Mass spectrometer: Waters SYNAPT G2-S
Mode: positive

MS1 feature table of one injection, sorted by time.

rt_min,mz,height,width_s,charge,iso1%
11.48,327.081,1.3e4,5,1,19
11.48,349.064,1.5e3,5,-,-
11.48,839.319,8.9e2,8,-,-
11.48,199.165,4.7e2,6,-,-
11.49,479.285,7.0e2,4,-,-
11.56,307.096,1.4e3,3,1,22
11.56,358.372,1.0e3,3,1,20
11.56,163.070,5.7e2,7,-,-
11.56,175.010,5.5e2,4,-,-
11.57,191.141,6.2e2,10,-,-
11.57,322.184,5.9e2,12,-,-
11.59,437.324,1.6e3,3,1,32
11.59,413.145,5.8e2,11,-,-
11.59,840.329,5.7e2,19,-,-
11.60,285.095,1.0e3,9,-,-
11.60,399.366,8.9e2,2,1,17
11.60,237.183,6.5e2,7,-,-
11.61,296.296,9.1e2,6,-,-
11.61,421.349,5.8e2,6,-,-
11.61,181.118,4.9e2,6,-,-
11.61,284.296,6.1e2,21,-,-
11.62,289.155,3.2e3,5,1,14
11.62,98.978,2.1e3,6,-,-
11.62,155.042,1.5e3,6,-,-
11.62,195.171,5.8e2,6,-,-
11.62,293.211,4.6e2,18,-,-
11.66,267.172,1.5e3,7,-,-
11.66,211.106,1.4e3,6,-,-
11.66,112.081,6.9e2,7,-,-
11.66,200.141,6.2e2,4,-,-
11.68,235.167,5.8e3,7,1,22
11.71,365.142,5.4e3,5,-,-
11.71,161.091,5.2e3,5,1,8
11.71,249.184,3.6e3,6,1,20
11.71,133.059,1.2e3,10,-,-
11.71,357.175,1.2e3,34,-,-
11.71,177.122,7.1e2,6,-,-
11.71,176.115,5.9e2,12,-,-
11.71,99.505,5.4e2,7,-,-
11.74,275.110,2.3e3,6,1,24
11.74,360.368,1.1e3,6,-,-
11.74,241.215,8.3e2,12,-,-
11.74,413.146,6.9e2,9,1,32
11.74,565.372,6.8e2,10,2,79
11.74,397.170,6.7e2,31,-,-
11.74,587.385,6.5e2,9,2,57
11.74,263.198,6.4e2,19,-,-
11.74,182.959,5.2e2,6,-,-
11.75,209.150,1.0e3,7,-,-
11.75,118.071,5.6e2,6,-,-
11.75,145.096,5.1e2,6,-,-
11.76,430.399,5.5e3,4,1,24
11.76,283.079,1.3e3,11,1,22
11.77,457.302,2.0e3,5,1,26
11.77,311.297,7.4e2,4,-,-
11.77,477.316,6.2e2,3,-,-
11.79,543.358,1.1e3,7,2,41
11.79,495.259,8.9e2,12,1,28
11.80,521.342,1.1e3,8,2,85
11.80,499.328,1.1e3,11,1,27
11.80,297.219,8.9e2,8,-,-
11.82,479.280,1.2e3,10,1,25
11.82,936.610,9.6e2,8,1,82
11.82,105.063,8.8e2,10,-,-
11.82,371.191,6.8e2,27,-,-
11.82,980.642,5.5e2,6,1,59
11.83,577.225,2.5e3,7,1,33
11.83,355.229,2.5e3,7,-,-
11.83,892.585,1.9e3,11,1,69
11.83,561.246,1.7e3,7,1,22
11.83,105.027,1.6e3,11,-,-
11.83,377.212,1.2e3,6,-,-
11.83,219.172,8.6e2,8,-,-
11.83,257.190,6.7e2,7,-,-
11.83,832.545,5.0e2,10,-,-
11.83,339.163,4.8e2,13,-,-
11.88,365.142,1.9e4,11,1,17
11.88,381.116,5.2e3,11,1,13
11.88,848.554,3.6e3,10,1,56
11.88,325.215,2.6e3,10,1,19
11.88,163.071,2.2e3,11,1,11
11.88,400.386,1.1e3,7,-,-
11.88,312.365,7.0e2,8,-,-
11.88,962.462,5.9e2,9,1,57
11.88,327.083,4.8e2,23,-,-
11.92,804.526,3.4e3,9,1,49
11.92,118.059,6.2e2,22,-,-
11.92,978.438,6.0e2,9,1,68
11.95,760.495,1.8e3,8,-,-
11.95,203.104,9.7e2,12,-,-
11.98,399.258,2.5e4,6,1,17
11.98,421.241,9.9e3,8,1,12
11.98,505.198,8.7e3,8,1,26
11.98,395.214,7.6e3,8,1,19
11.98,489.223,6.5e3,8,-,-
11.98,437.216,5.8e3,6,-,-
11.98,299.164,4.9e3,10,-,-
11.98,484.267,2.4e3,10,-,-
11.98,199.070,1.2e3,11,-,-
11.98,225.109,1.0e3,15,-,-
11.98,716.470,9.7e2,8,-,-
11.98,467.240,9.4e2,8,1,23
12.01,335.129,7.2e4,9,1,17
12.01,351.104,2.7e4,9,1,17
12.01,149.018,8.1e3,9,1,15
12.01,91.048,2.4e3,9,-,-
12.01,163.035,1.9e3,7,-,-
12.01,313.238,1.8e3,9,-,-
12.01,276.054,1.8e3,7,-,-
12.01,205.082,1.2e3,7,-,-
12.01,177.087,1.1e3,13,-,-
12.01,329.212,9.1e2,9,-,-
12.05,405.270,1.4e3,6,-,-
12.05,361.239,1.0e3,6,-,-
12.05,377.214,8.6e2,10,-,-
12.05,251.163,6.6e2,6,-,-
12.10,453.797,9.3e2,18,-,-
12.12,388.401,2.5e3,5,1,30
12.14,277.216,7.3e2,12,-,-
12.16,121.022,9.1e2,9,-,-
12.18,301.143,1.8e4,7,1,17
12.18,149.018,5.7e3,8,-,-
12.18,317.118,1.9e3,7,1,28
12.18,163.034,1.3e3,8,-,-
12.18,99.506,4.6e2,6,-,-
12.21,273.185,3.4e3,6,1,15
12.21,255.174,6.7e2,8,-,-
12.23,255.231,5.1e2,13,-,-
12.23,273.167,4.9e2,11,-,-
12.25,191.139,1.2e3,6,-,-
12.25,340.398,5.5e2,6,-,-
12.26,252.158,1.2e3,5,-,-
12.26,181.118,6.0e2,9,-,-
12.26,790.585,4.8e2,7,-,-
12.31,746.558,1.5e3,6,1,23
12.31,277.212,5.1e2,11,-,-
12.32,702.528,3.5e3,5,1,42
12.32,285.095,6.4e2,11,-,-
12.36,658.498,4.7e3,6,1,40
12.36,679.429,8.3e2,6,-,-
12.39,575.122,6.5e3,6,1,26
12.39,614.470,5.7e3,6,1,33
12.39,613.080,4.0e3,6,1,28
12.39,597.105,3.4e3,6,1,34
12.39,592.149,2.6e3,6,1,31
12.39,620.183,7.4e2,8,-,-
12.39,635.401,7.0e2,9,-,-
12.39,619.422,5.5e2,5,-,-
12.42,570.440,4.7e3,8,1,40
12.42,591.371,7.7e2,10,1,55
12.42,810.596,6.3e2,6,1,60
12.44,526.410,3.6e3,8,1,22
12.44,531.367,1.1e3,6,-,-
12.44,766.563,1.1e3,10,-,-
12.44,547.341,8.3e2,8,-,-
12.44,509.383,5.7e2,7,-,-
12.44,369.357,5.0e2,26,-,-
12.47,227.198,3.4e3,9,1,18
12.47,482.383,1.7e3,6,-,-
12.47,487.338,1.1e3,5,-,-
12.47,678.505,1.0e3,7,1,38
12.47,722.537,9.9e2,7,1,40
12.47,503.312,6.6e2,6,-,-
12.47,615.469,5.6e2,12,-,-
12.47,399.278,5.3e2,9,-,-
12.49,443.309,9.0e2,4,-,-
12.49,465.354,6.3e2,7,-,-
12.53,634.476,1.3e3,6,1,39
12.53,668.645,7.1e2,10,-,-
12.53,595.393,5.5e2,2,-,-
12.54,839.333,5.8e2,7,1,61
12.55,590.445,1.6e3,9,1,39
12.55,228.230,1.4e3,8,-,-
12.56,327.254,1.4e3,5,1,26
12.57,283.225,2.2e3,5,-,-
12.57,270.279,1.1e3,5,-,-
12.58,546.418,1.7e3,6,1,36
12.58,117.064,1.6e3,5,-,-
12.58,315.178,7.7e2,5,-,-
12.58,343.227,7.2e2,5,-,-
12.58,523.317,4.7e2,5,-,-
12.60,368.431,3.9e3,5,1,25
12.60,502.388,1.3e3,5,1,17
12.60,485.358,7.3e2,6,-,-
12.60,441.332,7.2e2,12,-,-
12.60,419.285,7.0e2,6,-,-
12.60,291.232,6.2e2,14,-,-
12.60,507.338,5.9e2,4,-,-
12.60,255.210,5.1e2,8,-,-
12.61,458.360,7.8e2,5,-,-
12.61,329.192,6.6e2,12,-,-
12.61,435.262,4.6e2,5,-,-
12.63,375.257,1.1e3,6,-,-
12.63,708.595,6.5e2,6,-,-
12.63,479.293,5.2e2,3,-,-
12.63,668.652,4.9e2,18,1,62
12.63,391.233,4.9e2,10,-,-
12.64,331.228,2.0e3,5,1,19
12.64,313.217,1.5e3,8,-,-
12.64,319.231,5.1e2,4,-,-
